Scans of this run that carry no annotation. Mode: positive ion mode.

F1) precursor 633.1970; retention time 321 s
++++ [> 50 %]: [633.198]
+++ [20–50 %]: [436.093]
++ [5–20 %]: [296.046,297.054,373.057,379.053,392.065,393.068,418.083,435.117,437.096,448.129,449.131,494.160]

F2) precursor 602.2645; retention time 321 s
++++ [> 50 %]: [405.159]
+++ [20–50 %]: [419.175]
++ [5–20 %]: [406.163]
+ [≤ 5 %]: [420.178]

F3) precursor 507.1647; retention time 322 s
++++ [> 50 %]: [392.066,448.128]
++ [5–20 %]: [336.004,345.016,345.240,393.069,449.131]
+ [≤ 5 %]: [69.070,81.070,85.065,95.085,113.060,374.056,438.271]

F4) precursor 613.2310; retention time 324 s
++++ [> 50 %]: [307.013,391.070,416.127,613.231]
+++ [20–50 %]: [335.008,392.076,398.116,473.185]
++ [5–20 %]: [274.065,276.080,294.091,352.112,363.075,417.132]

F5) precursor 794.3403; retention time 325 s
++++ [> 50 %]: [391.070,597.237,598.054]
+++ [20–50 %]: [307.013,335.008,392.072,598.240]
++ [5–20 %]: [363.075,409.081,432.097,448.127,523.091,561.215,579.227]

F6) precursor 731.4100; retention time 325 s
++++ [> 50 %]: [369.203,385.198]
+++ [20–50 %]: [245.151]
++ [5–20 %]: [163.036,229.156,370.206,386.201,419.175]
+ [≤ 5 %]: [383.182,384.185]

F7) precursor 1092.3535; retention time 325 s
++++ [> 50 %]: [392.065,448.127]
++ [5–20 %]: [336.003,345.015,393.068,449.130]
+ [≤ 5 %]: [278.981,334.994,350.054,374.055,390.070]

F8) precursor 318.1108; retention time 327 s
++++ [> 50 %]: [272.080]
+++ [20–50 %]: [290.090,295.096]
++ [5–20 %]: [254.069,273.083,277.085]
+ [≤ 5 %]: [60.045,229.074,236.058,275.070,296.099,313.106,318.113]

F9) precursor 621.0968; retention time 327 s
++++ [> 50 %]: [317.044,319.059]
+++ [20–50 %]: [259.060,273.076,318.051]
++ [5–20 %]: [289.049,290.057,303.065,320.063,345.039,363.049,603.091]
+ [≤ 5 %]: [301.085,364.055]

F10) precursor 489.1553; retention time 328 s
++++ [> 50 %]: [392.065,448.128]
+++ [20–50 %]: [336.003]
++ [5–20 %]: [345.016,374.055,393.068,449.131]
+ [≤ 5 %]: [180.102,278.982,293.992,334.995,350.055,391.057]

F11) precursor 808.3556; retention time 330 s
++++ [> 50 %]: [392.066,448.128]
+++ [20–50 %]: [611.253]
++ [5–20 %]: [336.003,358.109,373.132,374.058,393.069,406.094,439.180,449.131,457.191,495.169,612.257]

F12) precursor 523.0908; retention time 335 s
++++ [> 50 %]: [467.029,523.092]
++ [5–20 %]: [362.007,363.014,411.014,466.021,468.032]
+ [≤ 5 %]: [345.004,346.012,397.024,402.038,424.010,428.018,439.035]

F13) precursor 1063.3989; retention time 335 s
++++ [> 50 %]: [419.174]
++ [5–20 %]: [392.065,420.177,448.128]
+ [≤ 5 %]: [336.003,363.112]

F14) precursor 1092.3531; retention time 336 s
++++ [> 50 %]: [392.065,448.128]
++ [5–20 %]: [336.003,345.016,393.068,449.131]
+ [≤ 5 %]: [278.982,334.995,350.055,374.055,419.089]

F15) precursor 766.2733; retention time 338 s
++++ [> 50 %]: [392.066,448.128]
++ [5–20 %]: [336.003,345.016,393.068,449.131,525.180,569.169]
+ [≤ 5 %]: [350.055,374.055,391.067,496.178,524.172,570.172]

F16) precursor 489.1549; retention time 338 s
++++ [> 50 %]: [392.065,448.128]
+++ [20–50 %]: [336.003]
++ [5–20 %]: [345.016,374.055,393.068,449.131]
+ [≤ 5 %]: [278.982,334.995,350.055,419.089]

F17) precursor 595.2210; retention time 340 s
++++ [> 50 %]: [307.013,391.070,595.221]
+++ [20–50 %]: [335.008]
++ [5–20 %]: [147.117,272.080,363.075,392.076,398.118,409.081,432.097,442.225,566.218]
+ [≤ 5 %]: [308.016]

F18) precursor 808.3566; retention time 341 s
++++ [> 50 %]: [392.066,448.128]
+++ [20–50 %]: [406.094]
++ [5–20 %]: [336.003,358.109,393.068,439.180,449.131,512.172,611.252]
+ [≤ 5 %]: [242.075,345.016,374.056,457.190]

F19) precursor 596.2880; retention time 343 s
++++ [> 50 %]: [272.080,442.225,596.294]
+++ [20–50 %]: [290.091,390.121,408.132]
++ [5–20 %]: [254.069,295.096,307.013,391.071,392.074,424.215,431.148,443.229]

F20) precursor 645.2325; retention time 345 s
++++ [> 50 %]: [392.065,448.128]
++ [5–20 %]: [336.003,345.016,393.068,449.131]
+ [≤ 5 %]: [334.995,350.055,374.055]

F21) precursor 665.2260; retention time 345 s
++++ [> 50 %]: [119.085,311.044]
+++ [20–50 %]: [230.982]
++ [5–20 %]: [133.065,212.971,226.951,266.982,270.042,287.044,288.052,312.049,325.060,337.060,353.054]

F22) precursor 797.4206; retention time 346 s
++++ [> 50 %]: [383.218]
+++ [20–50 %]: [177.052,229.156,437.192]
++ [5–20 %]: [384.222,438.196]

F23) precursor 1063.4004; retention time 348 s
++++ [> 50 %]: [419.174]
+++ [20–50 %]: [448.128]
++ [5–20 %]: [392.065,420.178]
+ [≤ 5 %]: [336.003,363.112,449.131]

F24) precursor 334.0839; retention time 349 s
++++ [> 50 %]: [270.042,288.052,293.058]
+++ [20–50 %]: [311.068,334.083]
++ [5–20 %]: [158.974,252.030,289.053,294.060]
+ [≤ 5 %]: [176.984,271.044,292.990,293.993,312.071]

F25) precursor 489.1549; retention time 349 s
++++ [> 50 %]: [392.065,448.128]
+++ [20–50 %]: [336.003]
++ [5–20 %]: [345.016,374.055,393.068,449.131]
+ [≤ 5 %]: [278.982,334.994,350.055,419.089]

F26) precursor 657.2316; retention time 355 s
++++ [> 50 %]: [392.065,448.128]
++ [5–20 %]: [336.003,345.016,393.068,449.131,460.128]
+ [≤ 5 %]: [60.045,318.300,334.995,350.055,374.056,405.073,657.233]

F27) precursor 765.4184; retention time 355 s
++++ [> 50 %]: [286.060,311.068,312.076,392.065,448.128,568.315]
+++ [20–50 %]: [212.971,230.982,507.263]
++ [5–20 %]: [287.043,310.060,336.003,341.079,508.270]

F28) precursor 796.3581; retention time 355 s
++++ [> 50 %]: [318.300,391.070,392.067,448.128,599.253]
+++ [20–50 %]: [60.044,307.013,335.008,378.135,516.167]
++ [5–20 %]: [432.097,449.131,581.241,600.255]

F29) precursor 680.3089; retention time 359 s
++++ [> 50 %]: [465.131,609.260]
+++ [20–50 %]: [412.156,438.144,637.292,680.308]
++ [5–20 %]: [270.042,288.052,364.071,421.141,440.188,442.203,466.134,610.263]

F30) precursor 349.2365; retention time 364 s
++++ [> 50 %]: [349.234]
+++ [20–50 %]: [109.101,331.226]
++ [5–20 %]: [69.070,81.070,95.049,95.085,121.101,123.044,135.117,141.054,191.179,221.116,313.215]

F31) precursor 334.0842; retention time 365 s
++++ [> 50 %]: [270.042,288.052,293.058]
+++ [20–50 %]: [311.068,334.083]
++ [5–20 %]: [158.974,252.031,289.054,294.060]
+ [≤ 5 %]: [149.059,153.088,176.984,271.044,312.071]

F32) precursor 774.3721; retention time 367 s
++++ [> 50 %]: [392.066,448.128]
+++ [20–50 %]: [382.094]
++ [5–20 %]: [336.003,393.068,449.131]
+ [≤ 5 %]: [334.996,345.016,350.058,374.055,383.098,545.243,559.258]

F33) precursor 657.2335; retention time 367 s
++++ [> 50 %]: [392.066,448.128]
++ [5–20 %]: [135.080,198.112,336.003,393.068,449.131,460.128]
+ [≤ 5 %]: [157.101,191.106,345.016,350.055,374.055,657.234]

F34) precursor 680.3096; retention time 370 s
++++ [> 50 %]: [465.131,609.260]
+++ [20–50 %]: [412.156,438.144,637.292,680.309]
++ [5–20 %]: [270.042,288.053,364.071,421.141,440.189,442.203,466.134,610.264]

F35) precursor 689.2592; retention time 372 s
++++ [> 50 %]: [392.066,448.128,492.155]
+++ [20–50 %]: [404.066]
++ [5–20 %]: [336.004,348.003,350.019,393.068,405.073,406.081,436.092,449.131,460.128,461.135]

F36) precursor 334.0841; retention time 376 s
++++ [> 50 %]: [270.042,288.052,293.058]
+++ [20–50 %]: [311.068,334.084]
++ [5–20 %]: [158.974,252.030,289.054,294.060]
+ [≤ 5 %]: [173.132,176.984,257.081,271.045,285.297]

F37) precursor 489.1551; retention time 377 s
++++ [> 50 %]: [392.065,448.128]
+++ [20–50 %]: [336.003]
++ [5–20 %]: [345.016,374.055,393.068,449.131]
+ [≤ 5 %]: [278.982,334.995,350.055]

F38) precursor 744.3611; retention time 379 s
++++ [> 50 %]: [392.066,448.128]
++ [5–20 %]: [332.143,336.003,393.068,449.131]
+ [≤ 5 %]: [278.096,306.279,307.282,308.294,345.016,350.056,374.055,529.247]

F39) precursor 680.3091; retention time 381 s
++++ [> 50 %]: [465.131,609.260]
+++ [20–50 %]: [412.156,438.144,637.292,680.306]
++ [5–20 %]: [270.042,336.076,364.071,421.141,440.189,442.203,466.133,610.263]

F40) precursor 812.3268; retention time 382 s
++++ [> 50 %]: [392.066,448.128]
+++ [20–50 %]: [419.088]
++ [5–20 %]: [336.003,393.069,405.073,449.132,461.136,615.222]
+ [≤ 5 %]: [345.015,374.056,391.058,420.092,616.226]

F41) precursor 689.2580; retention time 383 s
++++ [> 50 %]: [392.066,448.128,492.154]
+++ [20–50 %]: [404.066]
++ [5–20 %]: [336.003,348.003,393.068,405.072,406.081,436.092,449.131,460.128,461.135,493.157]

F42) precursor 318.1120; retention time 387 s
++++ [> 50 %]: [272.080]
+++ [20–50 %]: [290.091,295.096]
++ [5–20 %]: [60.045,254.069,273.083,277.087,318.113]
+ [≤ 5 %]: [121.064,229.074,236.058,282.278,300.290,313.106]

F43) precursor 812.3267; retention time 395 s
++++ [> 50 %]: [392.066,448.128]
+++ [20–50 %]: [419.089]
++ [5–20 %]: [336.003,393.069,405.073,449.132,615.222]
+ [≤ 5 %]: [345.016,374.056,391.057,420.091,461.136,616.226]

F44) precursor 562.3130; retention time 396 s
++++ [> 50 %]: [177.052,365.208]
++ [5–20 %]: [220.094,366.211]
+ [≤ 5 %]: [69.070,134.045,178.055,184.073,218.078]

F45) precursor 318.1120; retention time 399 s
++++ [> 50 %]: [272.080]
+++ [20–50 %]: [290.091,295.096]
++ [5–20 %]: [60.045,253.195,254.069,273.083,277.085,318.114]
+ [≤ 5 %]: [131.002,229.074,236.058,275.070,276.160]

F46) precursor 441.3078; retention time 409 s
++++ [> 50 %]: [167.079,441.307]
+ [≤ 5 %]: [69.070,81.070,83.085,95.085,107.085,119.085,147.116,168.082,173.096,299.200,423.288]

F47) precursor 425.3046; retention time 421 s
++++ [> 50 %]: [69.070,95.085,425.310]
+++ [20–50 %]: [81.070,83.085,107.085,109.101,123.117,173.096,189.091,255.174,283.169,407.295]
++ [5–20 %]: [71.085]

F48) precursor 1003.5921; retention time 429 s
++++ [> 50 %]: [465.131,609.260,680.309]
+++ [20–50 %]: [412.156,637.291]
++ [5–20 %]: [364.071,421.141,438.143,440.187,442.203,466.134,483.205,610.263,681.311]

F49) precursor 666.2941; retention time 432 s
++++ [> 50 %]: [451.115,595.245]
+++ [20–50 %]: [412.156,424.128,623.277,666.294]
++ [5–20 %]: [350.056,398.140,407.125,428.188,433.102,434.112,452.119,596.248]

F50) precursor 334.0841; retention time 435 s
++++ [> 50 %]: [270.042,288.052,293.058,334.084]
+++ [20–50 %]: [311.068]
++ [5–20 %]: [158.974,252.031,287.055,289.054,294.061]
+ [≤ 5 %]: [57.070,71.085,176.984,271.045]

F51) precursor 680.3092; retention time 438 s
++++ [> 50 %]: [465.131,609.260]
+++ [20–50 %]: [412.156,438.143,637.292,680.309]
++ [5–20 %]: [336.076,364.071,421.141,440.188,442.203,447.118,466.134,610.263]

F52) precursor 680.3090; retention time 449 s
++++ [> 50 %]: [465.131,609.260]
+++ [20–50 %]: [412.156,438.144,637.292,680.309]
++ [5–20 %]: [336.076,364.070,421.141,440.188,442.203,447.118,466.133,610.263]

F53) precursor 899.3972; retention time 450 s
++++ [> 50 %]: [465.131,609.260,680.309]
+++ [20–50 %]: [412.156,438.143,610.263,637.292]
++ [5–20 %]: [364.071,421.141,440.188,442.203,447.118,466.134,681.311]

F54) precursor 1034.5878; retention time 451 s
++++ [> 50 %]: [465.131,609.260,680.309]
+++ [20–50 %]: [412.156,637.291]
++ [5–20 %]: [364.071,421.141,438.143,440.188,442.204,466.133,483.206,610.263,681.312]

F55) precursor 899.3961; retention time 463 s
++++ [> 50 %]: [465.131,609.260,680.309]
+++ [20–50 %]: [412.156,438.143,637.291]
++ [5–20 %]: [364.071,421.141,440.189,442.203,466.134,610.263,681.312,899.395]

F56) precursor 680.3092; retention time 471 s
++++ [> 50 %]: [465.131,609.260]
+++ [20–50 %]: [412.156,438.143,610.263,637.292,680.309]
++ [5–20 %]: [364.071,421.141,440.188,442.203,447.119,466.134,483.205]

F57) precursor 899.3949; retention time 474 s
++++ [> 50 %]: [465.131,609.260,680.309]
+++ [20–50 %]: [412.156,438.144,637.292]
++ [5–20 %]: [364.070,421.141,440.188,442.203,466.134,610.263,681.312,899.387]

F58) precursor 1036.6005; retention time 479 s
++++ [> 50 %]: [465.131,609.260,680.309]
+++ [20–50 %]: [412.156,637.291]
++ [5–20 %]: [184.073,364.071,421.141,438.143,440.188,442.203,466.134,610.263,681.312]

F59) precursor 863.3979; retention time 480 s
++++ [> 50 %]: [392.065,424.128,434.112,448.127,451.115,595.245,666.295]
+++ [20–50 %]: [378.049,438.144,465.130,609.258,648.284,667.296,680.309]

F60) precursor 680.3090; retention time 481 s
++++ [> 50 %]: [465.131,609.260]
+++ [20–50 %]: [412.156,438.143,637.292,680.309]
++ [5–20 %]: [270.042,364.071,421.141,440.188,447.118,448.127,466.134,610.263]

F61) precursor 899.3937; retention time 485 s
++++ [> 50 %]: [465.131,609.260,680.309]
+++ [20–50 %]: [412.156,438.143,610.263,637.292,899.403]
++ [5–20 %]: [364.071,421.141,440.188,442.203,466.134,681.312]

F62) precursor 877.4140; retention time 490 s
++++ [> 50 %]: [392.065,438.144,448.128,465.131,609.260,662.299,680.309]
+++ [20–50 %]: [364.071,412.156,483.206,607.245,681.312]
++ [5–20 %]: [336.076,637.291]

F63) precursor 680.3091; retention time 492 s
++++ [> 50 %]: [465.131,609.260]
+++ [20–50 %]: [412.156,438.144,637.292,680.310]
++ [5–20 %]: [336.076,364.071,421.141,440.188,442.203,447.118,466.133,610.263]

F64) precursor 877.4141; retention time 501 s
++++ [> 50 %]: [392.065,438.143,448.128,465.131,609.260,680.309]
+++ [20–50 %]: [364.071,412.156,483.206,637.291,662.299,681.312]
++ [5–20 %]: [607.245,610.263]

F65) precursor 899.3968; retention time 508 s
++++ [> 50 %]: [465.131,609.260,680.309]
+++ [20–50 %]: [412.156,438.143,610.263,637.292]
++ [5–20 %]: [364.071,421.141,440.188,442.203,466.134,681.312,899.391]

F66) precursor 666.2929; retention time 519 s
++++ [> 50 %]: [451.115,595.245]
+++ [20–50 %]: [412.156,424.128,623.276,666.295]
++ [5–20 %]: [350.056,398.140,407.126,428.188,433.103,434.111,452.118,596.248]

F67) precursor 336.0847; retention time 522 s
++++ [> 50 %]: [229.959]
+++ [20–50 %]: [238.996,295.058,313.069,336.085]
++ [5–20 %]: [187.985,211.001,215.980,233.990,257.006,280.022,290.053]
+ [≤ 5 %]: [95.085,314.071]

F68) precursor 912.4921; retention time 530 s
++++ [> 50 %]: [412.156,484.213,502.224,841.441,912.491]
+++ [20–50 %]: [410.140,430.167,501.217,525.240,697.311]
++ [5–20 %]: [465.131,485.219,842.445,869.473]

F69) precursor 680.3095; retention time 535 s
++++ [> 50 %]: [465.131,609.260]
+++ [20–50 %]: [412.156,438.144,610.264,637.292,680.310]
++ [5–20 %]: [364.071,421.141,440.189,442.203,447.119,448.127,466.134]

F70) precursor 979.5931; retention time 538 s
++++ [> 50 %]: [979.593]
+++ [20–50 %]: [537.303,699.354]
++ [5–20 %]: [184.073,700.357]
+ [≤ 5 %]: [203.052,259.078,306.278,347.094,365.104,421.131,538.306,817.541,818.545]

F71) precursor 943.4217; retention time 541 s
++++ [> 50 %]: [232.094]
+++ [20–50 %]: [176.032]
++ [5–20 %]: [412.156,422.077,465.131,479.146,609.260,621.260,653.287,680.310,724.337,734.318,943.416]
+ [≤ 5 %]: [645.221]

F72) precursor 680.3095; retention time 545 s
++++ [> 50 %]: [465.131,609.260]
+++ [20–50 %]: [412.156,438.144,610.263,637.292,680.310]
++ [5–20 %]: [288.052,364.071,421.141,440.188,442.203,447.119,466.134]

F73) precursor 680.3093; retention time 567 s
++++ [> 50 %]: [465.131,609.260]
+++ [20–50 %]: [412.156,438.144,637.292,680.310]
++ [5–20 %]: [364.071,421.141,440.189,442.204,447.118,448.127,466.134,610.263]

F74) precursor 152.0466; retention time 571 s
++++ [> 50 %]: [111.020]
+++ [20–50 %]: [88.004,112.018]
++ [5–20 %]: [89.002,97.009,100.014,115.964,133.974]
+ [≤ 5 %]: [78.999,98.007,110.060,117.959,138.980]

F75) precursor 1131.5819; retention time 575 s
++++ [> 50 %]: [412.156,484.214,502.224,841.440,912.492,1131.579]
+++ [20–50 %]: [465.131,501.217,525.240,609.260,697.311,769.384,913.496]
++ [5–20 %]: [430.167]

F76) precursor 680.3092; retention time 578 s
++++ [> 50 %]: [465.131,609.260]
+++ [20–50 %]: [412.156,438.143,637.291,680.309]
++ [5–20 %]: [336.076,364.071,421.141,440.188,442.203,447.118,466.133,610.263]

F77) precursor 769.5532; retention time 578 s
++++ [> 50 %]: [334.164,352.175]
+++ [20–50 %]: [242.154,270.148,288.159,306.169,316.154,408.237]
++ [5–20 %]: [195.003,243.137,260.164,298.144,335.168,353.178]

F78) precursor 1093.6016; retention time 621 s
++++ [> 50 %]: [412.156,438.142,465.131,609.260,680.309,878.487,896.498]
+++ [20–50 %]: [364.071,428.151,467.213,483.207,484.214,607.244,623.250]

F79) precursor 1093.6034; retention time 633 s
++++ [> 50 %]: [412.155,438.142,465.131,609.260,680.309,878.486,896.497]
+++ [20–50 %]: [364.071,467.212,483.206,484.214,607.245,637.289,825.451]

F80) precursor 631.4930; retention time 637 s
++++ [> 50 %]: [474.312]
+++ [20–50 %]: [418.250,475.316,530.375,586.437]
++ [5–20 %]: [362.187,419.253,531.378,587.441,631.489]
+ [≤ 5 %]: [57.070,306.125,363.190,476.319]

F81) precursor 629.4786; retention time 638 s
++++ [> 50 %]: [474.312,530.375,586.437]
+++ [20–50 %]: [418.250]
++ [5–20 %]: [362.187,419.253,475.316,531.379,587.440]
+ [≤ 5 %]: [57.070,306.124]

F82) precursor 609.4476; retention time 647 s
++++ [> 50 %]: [469.400]
+++ [20–50 %]: [163.036]
++ [5–20 %]: [114.055,194.117,454.310,470.403,482.303]
+ [≤ 5 %]: [157.096,195.121,306.279,328.260,453.307,465.133,481.300]

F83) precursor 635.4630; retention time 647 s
++++ [> 50 %]: [635.463]
+++ [20–50 %]: [495.416]
++ [5–20 %]: [163.036,496.419]

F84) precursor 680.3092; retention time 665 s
++++ [> 50 %]: [465.131,609.260]
+++ [20–50 %]: [412.156,680.309]
++ [5–20 %]: [288.052,336.076,364.071,421.141,438.144,440.188,447.119,466.134,610.263,637.291]

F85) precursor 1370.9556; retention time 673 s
++++ [> 50 %]: [495.265,551.327,663.452]
+++ [20–50 %]: [439.202,496.268,552.331,607.390,608.393,664.455]
++ [5–20 %]: [383.139,440.205,497.271,665.458,708.508]

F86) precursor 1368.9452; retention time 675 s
++++ [> 50 %]: [495.265,551.328,607.390,663.452]
+++ [20–50 %]: [439.202]
++ [5–20 %]: [383.140,496.268,552.331,608.393,664.455]
+ [≤ 5 %]: [327.077,440.206]

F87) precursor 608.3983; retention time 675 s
++++ [> 50 %]: [439.202,495.265,496.268]
+++ [20–50 %]: [57.070,327.077,383.140,440.206,551.328,552.331]
++ [5–20 %]: [194.117,328.080,384.143,453.306,608.395]

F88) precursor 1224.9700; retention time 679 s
++++ [> 50 %]: [306.278,495.265]
+++ [20–50 %]: [324.289,439.202,551.328,607.390,663.452]
++ [5–20 %]: [282.279,307.284,383.140,496.268]
+ [≤ 5 %]: [552.331,608.393,664.456]

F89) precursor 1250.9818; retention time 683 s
++++ [> 50 %]: [306.279,495.265]
+++ [20–50 %]: [308.294,324.289,439.202,551.328,607.390]
++ [5–20 %]: [307.284,326.305,383.140,496.268,663.452]
+ [≤ 5 %]: [552.331,608.394]

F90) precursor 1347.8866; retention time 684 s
++++ [> 50 %]: [685.433]
+++ [20–50 %]: [686.436]
++ [5–20 %]: [726.460]
+ [≤ 5 %]: [687.439,727.463]

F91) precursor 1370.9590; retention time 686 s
++++ [> 50 %]: [495.265]
+++ [20–50 %]: [439.202,551.327,607.390,663.452]
++ [5–20 %]: [383.139,440.207,496.269,552.332,608.393,664.456,708.504]
+ [≤ 5 %]: [309.278,384.144]

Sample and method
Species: Alternaria
MS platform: Q Exactive
Preparation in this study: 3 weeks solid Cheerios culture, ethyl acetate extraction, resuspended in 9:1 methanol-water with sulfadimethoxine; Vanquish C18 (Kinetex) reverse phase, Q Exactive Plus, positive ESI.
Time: 3 weeks
Method: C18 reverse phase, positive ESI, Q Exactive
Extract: ethyl acetate
Material: fungal culture extract
Study: Chemical and Genetic Fungal Diversity
Keywords: LCMS, ALTERNARIA
